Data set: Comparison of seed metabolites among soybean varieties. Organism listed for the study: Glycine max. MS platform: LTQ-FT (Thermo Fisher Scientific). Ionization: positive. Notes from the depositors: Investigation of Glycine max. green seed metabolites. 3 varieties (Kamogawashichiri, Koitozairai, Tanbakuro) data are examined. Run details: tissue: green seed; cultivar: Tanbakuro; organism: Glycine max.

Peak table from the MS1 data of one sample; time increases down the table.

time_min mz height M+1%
19.23 188.017 8.4e2 -
19.27 1392.386 4.2e3 -
19.27 1392.891 2.3e3 -
19.27 609.268 1.8e3 -
19.27 198.185 1.3e3 -
19.27 376.054 9.7e2 -
19.31 1392.554 4.4e3 91
19.31 1392.719 3.4e3 -
19.31 810.461 1.9e3 -
19.31 1119.779 1.5e3 -
19.31 198.186 1.0e3 -
19.36 475.189 2.2e3 -
19.36 1119.692 1.8e3 -
19.40 326.181 3.8e3 -
19.40 492.191 3.5e3 -
19.40 563.155 3.0e3 -
19.40 475.165 2.1e3 -
19.40 475.198 2.0e3 -
19.40 378.016 1.8e3 -
19.40 1123.705 1.7e3 -
19.40 304.634 1.5e3 -
19.40 1118.627 1.3e3 -
19.40 1139.741 1.2e3 -
19.45 266.233 2.1e3 -
19.45 492.174 1.3e3 -
19.49 376.019 1.6e3 -
19.49 640.276 1.5e3 -
19.53 493.191 5.4e3 -
19.53 492.244 3.6e3 -
19.53 417.125 2.3e3 -
19.53 469.354 2.3e3 -
19.58 523.145 3.6e3 -
19.58 417.106 3.3e3 -
19.58 473.202 2.8e3 -
19.58 810.391 1.2e3 -
19.58 811.375 1.0e3 -
19.62 1139.615 1.2e3 -
19.62 391.276 8.3e2 -
19.62 405.203 7.9e2 -
19.62 1101.823 7.4e2 -
19.71 550.249 2.2e3 -
19.71 405.448 8.5e2 -
19.75 614.172 3.9e3 -
19.75 641.172 3.9e3 -
19.75 597.144 3.1e3 53
19.75 1118.552 9.3e2 -
19.79 811.914 2.0e3 -
19.79 1118.639 1.5e3 77
19.79 610.212 8.1e2 -
19.83 376.019 1.8e3 -
19.83 377.042 1.5e3 -
19.83 474.206 9.5e2 -
19.88 810.963 1.4e3 -
19.92 584.162 2.0e3 -
19.96 567.136 2.7e3 -
19.96 568.138 1.9e3 -
19.96 1104.713 1.0e3 -
19.96 380.042 9.9e2 -
20.00 609.267 1.8e3 -
20.00 810.394 1.6e3 -
20.00 1140.619 1.0e3 -
20.00 1102.539 8.8e2 -
20.04 252.087 3.8e3 -
20.04 1118.689 2.7e3 -
20.04 1118.774 2.5e3 65
20.04 811.465 1.3e3 -
20.04 1118.599 9.0e2 -
20.09 364.197 4.8e3 -
20.09 347.171 4.6e3 -
20.09 478.222 4.1e3 -
20.09 552.266 3.4e3 -
20.09 1118.813 2.1e3 67
20.09 610.270 1.2e3 -
20.09 1147.760 1.2e3 -
20.09 535.238 1.0e3 -
20.09 625.249 9.8e2 -
20.09 559.353 9.7e2 -
20.09 367.212 8.2e2 -
20.13 377.033 1.1e3 -
20.13 810.828 1.1e3 -
20.13 1139.614 1.1e3 -
20.18 566.237 2.2e3 -
20.18 469.354 2.0e3 -
20.18 266.233 1.7e3 -
20.22 595.166 1.6e3 -
20.27 537.124 2.3e3 -
20.27 378.015 1.8e3 -
20.27 189.014 8.6e2 -
20.27 235.170 7.8e2 -
20.31 469.167 9.3e2 -
20.31 380.027 7.2e2 -
20.35 486.209 2.3e3 -
20.39 597.121 2.6e3 -
20.39 614.146 2.3e3 -
20.39 378.044 1.8e3 -
20.39 597.172 1.4e3 -
20.39 1103.627 7.9e2 -
20.43 519.095 2.5e3 -
20.43 614.185 1.8e3 -
20.43 249.206 1.7e3 -
